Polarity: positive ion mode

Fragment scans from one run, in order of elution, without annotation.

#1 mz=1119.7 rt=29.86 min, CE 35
M/Z	RA
358.1	0.154
795.1	0.054
837.8	0.118
864.8	0.098
921.3	0.097
928.7	0.054
990.4	0.098
1013.6	0.391
1055.8	0.668
1101.9	1.000

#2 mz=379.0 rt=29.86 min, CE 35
M/Z	RA
310.0	0.310
311.0	1.000

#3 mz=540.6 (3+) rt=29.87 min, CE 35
M/Z	RA
225.2	0.142
256.4	0.369
282.2	0.209
340.7	0.226
377.8	0.182
389.0	0.148
449.2	0.332
458.2	0.160
472.3	0.407
479.4	0.233
496.1	0.350
508.6	0.135
522.1	1.000
522.7	0.298
523.7	0.758
525.2	0.444
626.4	0.271
778.6	0.239

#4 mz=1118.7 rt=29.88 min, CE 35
M/Z	RA
648.2	1.000
673.5	0.396
956.4	0.702
1036.7	0.417
1043.9	0.218
1062.9	0.308
1100.4	0.494

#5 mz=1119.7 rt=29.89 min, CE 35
M/Z	RA
575.4	0.615
669.7	0.547
743.0	0.567
749.9	0.687
867.4	0.177
876.9	0.138
956.1	1.000
957.6	0.281
963.3	0.418
972.5	0.580
1087.0	0.899
1100.2	0.353

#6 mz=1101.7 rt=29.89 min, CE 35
M/Z	RA
339.2	0.067
372.3	0.025
485.3	0.188
486.4	0.050
504.4	0.024
598.4	0.028
607.2	0.070
632.4	0.041
647.2	0.221
665.3	1.000
745.1	0.037
859.4	0.025
891.5	0.089
892.4	0.076
970.4	0.040
988.5	0.048
1043.4	0.182
1083.5	0.266

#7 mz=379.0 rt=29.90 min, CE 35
M/Z	RA
310.0	0.319
311.0	1.000

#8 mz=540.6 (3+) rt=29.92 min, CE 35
M/Z	RA
240.4	0.067
300.4	0.116
384.1	0.428
394.9	0.211
408.2	0.158
426.5	0.428
449.1	0.431
474.7	0.317
477.3	0.130
483.0	0.115
483.6	1.000
509.3	0.145
513.6	0.209
522.3	0.793
523.3	0.137
736.4	0.357

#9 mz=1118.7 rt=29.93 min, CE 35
M/Z	RA
454.1	0.127
537.4	0.502
690.7	0.906
708.6	0.746
726.3	0.176
794.5	0.403
799.4	0.149
806.2	0.404
909.8	0.413
920.5	0.292
935.7	0.801
1006.9	0.338
1049.6	1.000
1090.0	0.173
1101.1	0.673

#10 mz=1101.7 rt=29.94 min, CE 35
M/Z	RA
339.2	0.051
485.3	0.164
486.3	0.069
504.3	0.045
514.2	0.032
598.3	0.031
607.3	0.086
632.2	0.035
647.4	0.269
665.4	1.000
834.5	0.033
891.5	0.062
892.4	0.060
970.5	0.062
988.5	0.038
1043.4	0.211
1073.6	0.024
1083.5	0.233

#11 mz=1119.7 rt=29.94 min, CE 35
M/Z	RA
357.2	0.402
568.4	0.268
652.5	0.390
679.8	0.202
682.5	0.216
693.3	0.150
730.6	0.124
854.9	0.391
877.8	0.611
967.5	0.137
969.4	0.806
1007.6	0.611
1023.2	1.000
1055.7	0.690
1091.9	0.240
1093.4	0.623

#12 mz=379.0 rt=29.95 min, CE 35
M/Z	RA
310.1	0.404
310.9	1.000

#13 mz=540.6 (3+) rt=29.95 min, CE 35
M/Z	RA
212.2	0.243
219.0	0.375
305.1	0.268
307.6	0.388
310.1	0.636
359.4	0.305
377.9	0.563
379.2	0.475
426.2	0.642
439.7	0.198
480.0	1.000
483.8	0.455
513.3	0.659
583.3	0.216
663.2	0.177
704.5	0.204
736.3	0.205
801.5	0.581

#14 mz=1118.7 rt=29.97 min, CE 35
M/Z	RA
697.3	0.535
743.6	0.099
795.3	0.204
956.5	0.300
1020.2	0.222
1087.0	1.000

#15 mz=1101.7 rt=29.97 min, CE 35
M/Z	RA
339.1	0.052
485.3	0.167
486.3	0.057
504.3	0.057
514.2	0.028
607.3	0.069
632.1	0.035
647.3	0.269
665.3	1.000
745.3	0.044
834.2	0.026
891.5	0.076
892.4	0.042
970.5	0.070
988.4	0.039
1043.4	0.182
1073.6	0.054
1083.5	0.254

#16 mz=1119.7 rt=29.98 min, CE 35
M/Z	RA
453.4	0.971
470.0	0.310
506.3	0.508
654.4	0.327
781.4	0.142
795.8	0.252
817.7	0.680
837.7	0.602
877.3	0.963
895.3	0.553
971.4	0.881
1070.3	0.865
1091.5	1.000
1103.3	0.705

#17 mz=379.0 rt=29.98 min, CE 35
M/Z	RA
309.9	0.310
310.9	1.000

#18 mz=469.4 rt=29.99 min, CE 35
M/Z	RA
146.1	0.099
281.0	0.078
284.5	0.099
315.4	0.073
324.2	0.217
331.2	0.138
371.2	0.107
378.8	0.349
383.1	0.136
387.8	0.269
413.1	0.118
420.0	0.074
424.9	0.200
442.0	0.075
442.9	0.082
451.2	1.000
452.4	0.199
460.8	0.095

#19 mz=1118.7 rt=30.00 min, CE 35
M/Z	RA
485.4	0.303
710.8	0.339
845.5	1.000
989.5	0.663
1053.1	0.550

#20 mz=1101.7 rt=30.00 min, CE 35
M/Z	RA
339.2	0.051
391.2	0.031
485.3	0.171
486.3	0.061
504.3	0.042
536.2	0.028
607.3	0.095
632.3	0.042
647.4	0.302
665.2	1.000
745.3	0.026
875.3	0.024
891.3	0.063
892.4	0.063
970.4	0.067
988.5	0.045
1043.4	0.172
1083.5	0.306

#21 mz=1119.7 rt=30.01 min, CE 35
M/Z	RA
655.4	0.272
799.8	0.288
921.5	1.000
957.8	0.183
1091.2	0.758
1095.5	0.203

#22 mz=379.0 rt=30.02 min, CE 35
M/Z	RA
310.0	0.301
311.0	1.000

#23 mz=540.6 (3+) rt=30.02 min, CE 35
M/Z	RA
290.9	0.205
311.5	0.350
324.3	0.197
352.4	0.097
408.3	0.162
474.9	0.863
477.6	1.000
491.6	0.284
495.2	0.171
498.5	0.234
501.1	0.182
511.5	0.130
516.2	0.159
522.0	0.210
523.3	0.437
555.4	0.230
651.7	0.281
736.5	0.542

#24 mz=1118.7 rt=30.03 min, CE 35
M/Z	RA
678.4	0.383
812.1	0.967
815.0	1.000
956.3	0.191

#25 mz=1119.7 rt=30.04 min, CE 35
M/Z	RA
454.3	0.231
529.2	0.802
666.0	0.231
666.7	1.000
667.5	0.283
768.3	0.621
926.9	0.298
962.1	0.166
995.1	0.634
1021.3	0.336
1069.2	0.595
1089.4	0.765
1092.0	0.833

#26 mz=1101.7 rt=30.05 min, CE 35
M/Z	RA
339.3	0.056
485.3	0.173
486.3	0.083
504.2	0.052
514.1	0.032
598.4	0.039
607.3	0.105
632.3	0.044
647.3	0.335
665.2	1.000
745.3	0.036
875.1	0.030
891.5	0.046
892.3	0.085
970.5	0.050
988.4	0.035
1043.5	0.179
1083.6	0.344

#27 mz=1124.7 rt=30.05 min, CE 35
M/Z	RA
994.6	0.051
995.7	0.070
1037.6	0.026
1038.7	0.039
1065.7	0.724
1066.6	1.000
1095.6	0.026
1096.7	0.040
1105.7	0.175
1106.7	0.229

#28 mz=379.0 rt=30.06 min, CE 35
M/Z	RA
310.0	0.297
311.0	1.000

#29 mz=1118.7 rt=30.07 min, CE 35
M/Z	RA
488.2	0.150
664.0	0.551
672.6	0.503
738.8	0.237
756.6	1.000
794.7	0.122
1007.6	0.187
1051.3	0.378
1082.6	0.854
1086.0	0.937
1087.1	0.304

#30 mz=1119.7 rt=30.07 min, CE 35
M/Z	RA
588.5	0.491
795.3	0.524
796.8	0.747
918.6	0.472
919.3	0.542
1089.5	0.608
1090.4	1.000
1101.4	0.482

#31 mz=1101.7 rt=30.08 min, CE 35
M/Z	RA
339.2	0.049
485.2	0.141
486.2	0.059
504.3	0.042
514.4	0.021
536.3	0.029
598.4	0.027
607.3	0.083
632.4	0.028
647.3	0.282
665.3	1.000
745.3	0.034
891.4	0.083
892.4	0.042
970.6	0.040
988.5	0.036
1043.4	0.162
1083.6	0.260

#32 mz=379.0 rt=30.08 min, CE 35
M/Z	RA
310.0	0.306
310.9	1.000

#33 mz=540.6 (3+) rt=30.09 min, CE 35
M/Z	RA
162.1	0.109
186.2	0.220
297.7	0.209
310.1	0.390
366.3	0.373
368.1	0.502
379.3	0.469
406.0	1.000
414.5	0.188
431.1	0.287
440.9	0.135
446.4	0.271
470.0	0.209
478.6	0.214
483.4	0.157
484.6	0.389
523.5	0.243
737.0	0.788

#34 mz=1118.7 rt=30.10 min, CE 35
M/Z	RA
987.4	1.000
1091.9	0.202

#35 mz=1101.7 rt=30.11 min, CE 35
M/Z	RA
339.1	0.052
391.3	0.030
485.3	0.204
486.3	0.070
504.2	0.036
514.3	0.031
607.4	0.092
632.3	0.031
646.7	0.036
647.4	0.208
665.2	1.000
891.2	0.051
892.2	0.062
970.5	0.048
988.3	0.038
1043.4	0.214
1073.7	0.029
1083.5	0.295

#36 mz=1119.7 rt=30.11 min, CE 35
M/Z	RA
755.1	0.399
777.3	1.000
876.4	0.255
881.2	0.423
981.1	0.344
1060.5	0.253
1073.0	0.203
1101.5	0.130
1111.1	0.722

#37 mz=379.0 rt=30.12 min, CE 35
M/Z	RA
310.1	0.336
311.0	1.000

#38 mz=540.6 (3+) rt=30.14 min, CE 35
M/Z	RA
491.3	0.108
498.0	0.035
509.8	0.100
525.1	0.041
526.1	0.055
626.3	0.025
680.0	0.023
736.5	1.000
737.5	0.021
1177.4	0.034

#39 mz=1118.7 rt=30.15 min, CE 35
M/Z	RA
862.4	0.046
876.0	1.000
920.4	0.228
1006.6	0.094
1008.9	0.049
1014.2	0.159

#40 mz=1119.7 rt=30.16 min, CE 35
M/Z	RA
664.7	0.328
730.1	1.000
829.9	0.401
905.6	0.462
939.1	0.179
1016.7	0.902
1073.4	0.650
1102.1	0.893

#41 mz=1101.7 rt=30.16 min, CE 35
M/Z	RA
339.3	0.049
391.1	0.033
485.2	0.169
486.2	0.076
504.2	0.039
514.3	0.030
536.3	0.031
607.2	0.091
632.3	0.036
647.4	0.338
665.2	1.000
745.5	0.029
891.4	0.110
892.5	0.047
970.4	0.035
988.3	0.053
1043.5	0.202
1083.6	0.282

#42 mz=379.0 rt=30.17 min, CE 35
M/Z	RA
310.1	0.412
310.9	1.000

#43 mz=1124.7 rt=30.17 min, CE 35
M/Z	RA
863.5	0.024
864.5	0.021
898.6	0.022
994.6	0.069
995.6	0.065
1037.7	0.043
1038.8	0.031
1065.7	1.000
1066.6	0.912
1095.6	0.032
1096.7	0.040
1105.7	0.250
1106.6	0.241

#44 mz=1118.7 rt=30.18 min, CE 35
M/Z	RA
415.0	0.270
788.0	0.656
974.6	1.000
1018.0	0.131

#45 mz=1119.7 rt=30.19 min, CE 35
M/Z	RA
841.0	0.602
906.5	0.333
935.4	1.000
944.5	0.276
962.8	0.494
988.0	0.388
1092.9	0.270
1101.6	0.787

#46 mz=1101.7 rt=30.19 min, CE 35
M/Z	RA
339.2	0.047
372.2	0.030
391.3	0.037
485.3	0.151
486.2	0.064
504.3	0.039
514.3	0.029
598.2	0.023
607.3	0.131
647.3	0.297
665.2	1.000
891.4	0.074
892.4	0.057
970.5	0.065
988.6	0.050
1043.6	0.195
1073.4	0.021
1083.5	0.243

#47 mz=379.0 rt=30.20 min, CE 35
M/Z	RA
309.9	0.308
310.9	1.000

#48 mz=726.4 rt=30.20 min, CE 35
M/Z	RA
320.6	0.210
364.3	0.204
423.9	0.213
454.3	0.345
486.7	0.333
519.3	0.393
555.2	0.235
608.7	0.431
609.4	0.681
613.3	0.465
625.5	0.407
627.7	0.687
628.6	0.321
679.4	0.285
682.7	0.209
689.4	0.339
707.6	0.356
708.2	1.000

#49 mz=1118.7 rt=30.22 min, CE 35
M/Z	RA
487.3	0.095
595.4	0.086
682.5	0.296
840.8	0.224
956.0	0.113
1100.4	1.000

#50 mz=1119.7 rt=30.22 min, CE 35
M/Z	RA
602.0	0.250
700.6	0.307
799.7	0.327
811.1	0.497
836.8	1.000
957.6	0.245
997.6	0.227
1022.4	0.563
1091.5	0.151

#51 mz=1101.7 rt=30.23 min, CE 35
M/Z	RA
339.2	0.074
372.3	0.029
391.3	0.027
485.2	0.161
486.3	0.082
504.3	0.043
598.3	0.023
607.3	0.078
632.4	0.036
647.3	0.301
665.3	1.000
745.2	0.041
891.4	0.070
892.4	0.049
970.4	0.062
988.5	0.028
1043.4	0.192
1083.7	0.285

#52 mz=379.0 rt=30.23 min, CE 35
M/Z	RA
310.0	0.302
311.0	1.000

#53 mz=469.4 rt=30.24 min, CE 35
M/Z	RA
259.2	0.124
334.0	0.368
335.1	1.000
339.7	0.079
340.3	0.043
341.4	0.039
375.3	0.075
396.0	0.065
405.4	0.102
410.2	0.043
411.6	0.074
415.4	0.075
432.7	0.053
433.3	0.052
448.4	0.109
451.4	0.568
452.2	0.148
455.5	0.050

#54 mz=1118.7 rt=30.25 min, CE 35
M/Z	RA
666.2	0.213
728.3	0.774
742.1	0.308
838.1	0.494
876.0	0.370
953.4	1.000
959.5	0.375
1099.7	0.186
1118.9	0.267

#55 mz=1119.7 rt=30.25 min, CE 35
M/Z	RA
555.0	0.089
777.3	0.421
834.4	0.398
869.0	0.062
890.7	0.241
957.6	0.464
987.4	0.391
990.4	0.081
1055.4	0.218
1065.2	0.199
1101.7	1.000

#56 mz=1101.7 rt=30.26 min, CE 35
M/Z	RA
339.3	0.044
391.2	0.026
485.3	0.199
486.3	0.068
504.3	0.031
598.3	0.025
607.3	0.092
632.2	0.028
647.3	0.283
665.3	1.000
745.4	0.030
891.4	0.069
892.4	0.056
970.4	0.058
988.5	0.035
1043.4	0.187
1073.6	0.035
1083.5	0.296

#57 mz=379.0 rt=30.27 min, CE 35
M/Z	RA
310.1	0.419
311.0	1.000

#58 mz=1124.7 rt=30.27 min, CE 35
M/Z	RA
898.6	0.021
994.6	0.072
995.6	0.055
1037.6	0.036
1038.6	0.034
1065.6	0.895
1066.6	1.000
1095.6	0.037
1096.7	0.027
1105.6	0.202
1106.6	0.269

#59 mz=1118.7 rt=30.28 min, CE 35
M/Z	RA
486.6	0.195
506.5	0.675
667.3	0.454
895.3	0.213
1019.9	0.188
1083.3	0.451
1100.1	1.000

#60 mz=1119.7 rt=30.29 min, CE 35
M/Z	RA
372.5	0.110
632.2	0.469
760.3	0.166
919.5	0.474
983.6	1.000
988.3	0.225
1078.7	0.231
1092.6	0.146

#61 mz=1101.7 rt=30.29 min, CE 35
M/Z	RA
339.1	0.082
391.3	0.039
485.3	0.162
486.3	0.069
504.3	0.048
536.4	0.042
607.3	0.121
632.3	0.035
647.4	0.341
665.2	1.000
745.3	0.055
891.4	0.070
892.4	0.063
970.6	0.072
988.5	0.053
1043.4	0.232
1083.0	0.054
1083.7	0.264

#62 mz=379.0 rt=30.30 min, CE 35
M/Z	RA
310.0	0.326
311.0	1.000

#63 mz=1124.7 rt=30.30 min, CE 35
M/Z	RA
863.5	0.026
898.6	0.025
994.6	0.077
995.7	0.062
1037.6	0.039
1038.6	0.036
1065.7	1.000
1066.6	0.901
1095.6	0.037
1096.7	0.034
1105.7	0.233
1106.6	0.212

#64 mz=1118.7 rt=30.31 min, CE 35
M/Z	RA
666.2	1.000
793.8	0.557
956.2	0.292
1002.5	0.797
1005.4	0.080
1100.3	0.353

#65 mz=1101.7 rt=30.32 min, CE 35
M/Z	RA
339.2	0.033
391.2	0.026
485.3	0.176
486.4	0.079
504.2	0.038
536.3	0.030
607.4	0.090
632.3	0.029
647.2	0.259
665.3	1.000
745.3	0.022
859.4	0.023
891.3	0.047
892.4	0.088
970.2	0.038
988.5	0.033
1043.4	0.185
1083.7	0.321

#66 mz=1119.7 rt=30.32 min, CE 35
M/Z	RA
547.5	0.235
566.4	0.117
738.1	0.264
810.5	1.000
836.9	0.354
862.6	0.315
957.4	0.156
990.1	0.497
1055.7	0.197
1091.5	0.345
1101.6	0.156

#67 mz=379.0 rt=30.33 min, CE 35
M/Z	RA
310.1	0.409
310.9	1.000

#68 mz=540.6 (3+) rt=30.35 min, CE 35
M/Z	RA
177.2	0.099
293.2	0.180
311.4	0.196
342.5	0.182
395.9	0.153
470.2	0.137
491.3	0.861
498.0	0.207
520.3	0.138
521.9	0.360
523.5	0.344
532.3	0.349
540.2	0.197
583.7	0.144
626.4	0.233
736.3	0.491
736.9	1.000
1021.6	0.162

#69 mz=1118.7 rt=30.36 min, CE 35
M/Z	RA
491.5	1.000
674.9	0.262
758.8	0.892
889.7	0.405
956.5	0.628
1008.1	0.387
1100.3	0.282

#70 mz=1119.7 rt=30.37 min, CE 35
M/Z	RA
503.4	0.985
535.5	0.172
597.1	0.594
599.3	1.000
709.5	0.347
794.1	0.979
799.6	0.794
962.8	0.172
971.8	0.677
989.4	0.156
991.0	0.593
1008.5	0.346
1019.7	0.547
1031.7	0.252
1071.3	0.277

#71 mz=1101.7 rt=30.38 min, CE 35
M/Z	RA
339.3	0.058
391.3	0.039
485.2	0.174
486.3	0.063
504.3	0.039
514.3	0.028
536.3	0.028
607.3	0.127
632.4	0.037
647.4	0.281
665.3	1.000
745.3	0.035
891.5	0.070
892.4	0.063
988.5	0.039
1043.4	0.195
1073.3	0.043
1083.6	0.356

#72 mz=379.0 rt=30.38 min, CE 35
M/Z	RA
310.0	0.307
310.9	1.000

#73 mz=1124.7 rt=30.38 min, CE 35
M/Z	RA
994.6	0.046
995.6	0.061
1038.6	0.043
1065.7	0.572
1066.6	1.000
1067.5	0.020
1095.7	0.022
1096.7	0.040
1105.6	0.145
1106.6	0.260

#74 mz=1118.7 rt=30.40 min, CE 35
M/Z	RA
393.1	0.135
1006.4	0.721
1070.6	1.000
1091.7	0.580
